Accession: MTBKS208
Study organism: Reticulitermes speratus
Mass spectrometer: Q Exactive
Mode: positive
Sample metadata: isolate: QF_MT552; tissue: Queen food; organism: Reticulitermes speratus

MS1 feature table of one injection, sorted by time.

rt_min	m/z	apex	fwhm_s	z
2.11	304.248	1.9e5	8	1
2.11	239.095	1.4e5	8	1
2.11	221.085	9.3e4	8	-
2.11	300.061	8.8e4	8	-
2.11	355.070	8.4e4	8	1
2.11	224.063	8.3e4	8	1
2.11	311.134	6.3e4	8	-
2.11	301.058	6.1e4	8	-
2.11	225.043	5.2e4	8	-
2.11	391.284	4.9e4	8	1
2.13	281.051	1.3e5	8	-
2.56	388.128	5.8e4	4	-
2.58	550.875	2.9e5	8	1
2.58	308.242	2.7e5	6	-
2.58	228.196	2.7e5	6	-
2.58	235.169	2.2e5	43	-
2.58	541.875	2.2e5	8	1
2.58	229.143	1.8e5	17	1
2.58	309.203	1.7e5	27	-
2.58	513.808	1.7e5	6	-
2.58	246.170	1.7e5	18	-
2.58	239.143	1.4e5	41	-
2.58	325.178	1.2e5	10	-
2.58	569.905	1.1e5	8	-
2.58	419.316	9.4e4	22	-
2.58	388.254	8.5e4	8	-
2.58	300.202	8.1e4	10	-
2.58	239.149	7.1e4	6	-
2.58	476.307	7.1e4	6	-
2.58	255.195	6.0e4	14	-
2.58	237.112	5.3e4	18	-
2.58	308.170	5.0e4	12	-
2.58	245.138	4.9e4	33	-
2.58	394.207	4.7e4	25	-
2.58	374.290	4.5e4	12	-
2.61	232.154	2.6e5	25	-
2.61	307.255	1.7e5	88	-
2.61	287.238	1.5e5	14	-
2.61	522.844	1.5e5	10	-
2.61	232.191	1.1e5	16	-
2.61	377.019	8.9e4	10	-
2.61	248.186	8.5e4	62	-
2.61	334.222	8.0e4	29	-
2.61	380.016	7.7e4	18	-
2.61	587.917	6.6e4	11	-
2.61	287.173	5.5e4	16	-
2.61	445.120	5.3e4	36	-
2.61	303.114	4.6e4	8	-
2.61	227.128	4.4e4	20	-
2.61	259.070	4.2e4	41	-
2.61	353.947	4.2e4	13	-
2.65	304.277	1.5e5	82	-
2.65	418.244	1.0e5	14	-
2.65	276.181	9.7e4	53	-
2.65	301.201	8.3e4	66	-
2.65	228.159	7.2e4	11	-
2.65	267.123	7.2e4	9	-
2.65	227.201	6.6e4	35	-
2.65	223.169	5.2e4	33	-
2.65	445.820	4.8e4	10	-
2.65	241.216	4.5e4	118	-
2.65	239.128	4.5e4	75	-
2.65	269.175	4.3e4	31	-
2.69	404.816	2.0e5	11	-
2.69	304.179	1.5e5	44	-
2.69	275.185	1.2e5	13	-
2.69	303.218	1.0e5	61	-
2.69	361.994	1.0e5	30	-
2.69	262.165	1.0e5	36	-
2.69	222.170	7.7e4	46	-
2.69	341.924	5.0e4	40	-
2.69	330.264	4.3e4	18	-
2.73	302.234	2.8e5	53	-
2.73	236.113	7.3e4	95	-
2.73	244.191	7.0e4	27	-
2.73	406.817	6.9e4	31	-
2.73	260.149	6.5e4	86	-
2.73	323.055	5.8e4	68	-
2.73	246.134	5.7e4	27	-
2.76	304.272	2.6e5	53	-
2.76	285.206	2.4e5	60	1
2.76	253.180	2.1e5	64	1
2.76	314.160	2.1e5	10	-
2.76	237.185	1.9e5	88	1
2.76	304.189	1.8e5	14	-
2.76	304.312	1.4e5	13	-
2.76	336.909	1.4e5	33	-
2.76	251.200	1.0e5	29	-
2.76	235.190	1.0e5	12	-
2.76	274.165	7.1e4	67	-
2.76	287.243	6.8e4	16	-
2.76	343.284	6.7e4	45	-
2.76	252.217	6.3e4	19	-
2.76	292.212	5.3e4	17	-
2.76	225.112	5.2e4	8	-
2.76	296.965	5.0e4	21	-
2.76	248.149	5.0e4	16	-
2.76	509.872	4.8e4	23	-
2.76	336.238	4.8e4	27	-
2.76	245.175	4.5e4	45	-
2.76	366.212	4.2e4	130	-
2.79	362.991	1.5e5	39	-
2.79	433.842	8.8e4	107	-
2.79	367.986	8.8e4	40	-
2.79	318.263	6.4e4	41	-
2.79	478.265	5.8e4	80	-
2.79	446.197	5.6e4	48	-
2.79	287.167	5.0e4	14	-
2.79	322.950	4.9e4	125	-
2.79	355.284	4.8e4	55	-
2.82	287.274	7.0e4	31	-
2.82	249.185	6.4e4	53	-
2.82	316.986	6.1e4	58	-
2.82	329.040	5.8e4	54	-
2.82	233.153	4.7e4	92	-
2.82	305.308	4.7e4	17	-
2.82	225.148	4.2e4	51	-
2.86	287.186	1.2e5	66	-
2.86	334.959	1.2e5	72	-
2.86	365.228	9.1e4	67	-
2.86	278.160	7.9e4	107	-
2.86	359.993	6.6e4	27	-
2.86	356.279	6.6e4	60	-
2.86	336.955	5.4e4	39	-
2.86	319.231	5.2e4	38	-
2.86	239.164	4.9e4	76	-
2.86	430.280	4.6e4	15	-
2.86	286.025	4.2e4	53	-
2.89	304.263	2.8e5	55	-
2.89	336.008	1.4e5	416	-
2.89	326.254	1.0e5	21	-
2.89	304.282	7.7e4	40	-
2.93	318.191	1.7e5	132	-
2.93	330.915	1.5e5	31	-
2.93	320.207	1.5e5	148	-
2.93	234.947	9.9e4	31	-
2.93	332.911	9.3e4	9	-
2.93	302.197	7.6e4	55	-
2.93	231.159	6.8e4	31	-
2.93	458.873	6.7e4	21	-
2.93	315.996	5.0e4	21	-
2.93	346.222	4.2e4	43	-
2.97	287.888	2.3e5	11	-
2.97	289.990	2.0e5	28	-
2.97	318.943	1.7e5	15	-
2.97	388.844	1.1e5	30	-
2.97	358.996	1.1e5	28	-
2.97	347.946	9.5e4	24	-
2.97	304.927	8.0e4	30	-
2.97	338.907	6.2e4	31	-
2.97	266.123	5.4e4	102	-
3.00	331.002	1.5e5	15	-
3.00	301.212	1.3e5	17	-
3.00	261.959	8.3e4	13	-
3.00	242.983	6.5e4	105	-
3.00	257.168	6.3e4	12	-
3.00	387.146	5.9e4	30	-
3.00	439.892	4.7e4	25	-
3.00	346.032	4.2e4	17	-
3.04	318.887	6.4e4	13	-
3.04	436.269	5.7e4	12	-
3.04	274.940	5.5e4	88	-
3.04	330.008	4.8e4	19	-
3.04	404.301	4.4e4	10	-
3.07	304.293	6.7e4	47	-
3.07	314.944	5.6e4	26	-
3.10	293.997	6.6e4	87	-
3.10	386.253	5.4e4	24	-
3.10	304.322	5.3e4	26	-
3.10	430.243	5.1e4	51	-
3.10	306.190	4.9e4	146	-
3.10	271.190	4.6e4	53	-
3.10	272.149	4.5e4	109	-
3.13	300.025	5.3e4	110	-
3.13	393.065	5.3e4	76	-
3.16	304.312	1.2e5	39	-
3.16	307.976	1.0e5	333	-
3.20	318.943	2.7e5	13	-
3.20	287.889	2.5e5	11	-
3.20	304.193	1.6e5	33	-
3.20	326.920	1.3e5	16	-
3.20	304.297	1.1e5	27	-
3.20	327.919	9.4e4	15	-
3.20	342.967	9.3e4	12	-
3.20	243.043	7.4e4	15	-
3.20	432.223	5.0e4	53	-
3.24	254.212	1.7e5	13	1
3.24	272.222	1.6e5	11	-
3.24	346.938	1.6e5	11	-
3.24	331.974	1.3e5	11	-
3.24	238.064	1.1e5	110	-
3.24	224.128	1.1e5	281	-
3.24	358.996	1.0e5	13	-
3.24	468.845	9.8e4	15	-
3.24	402.821	8.3e4	18	-
3.24	224.012	8.0e4	44	-
3.24	388.269	6.0e4	9	-
3.24	480.281	4.5e4	48	-
3.28	266.233	2.5e5	11	-
3.28	371.242	6.8e4	11	-
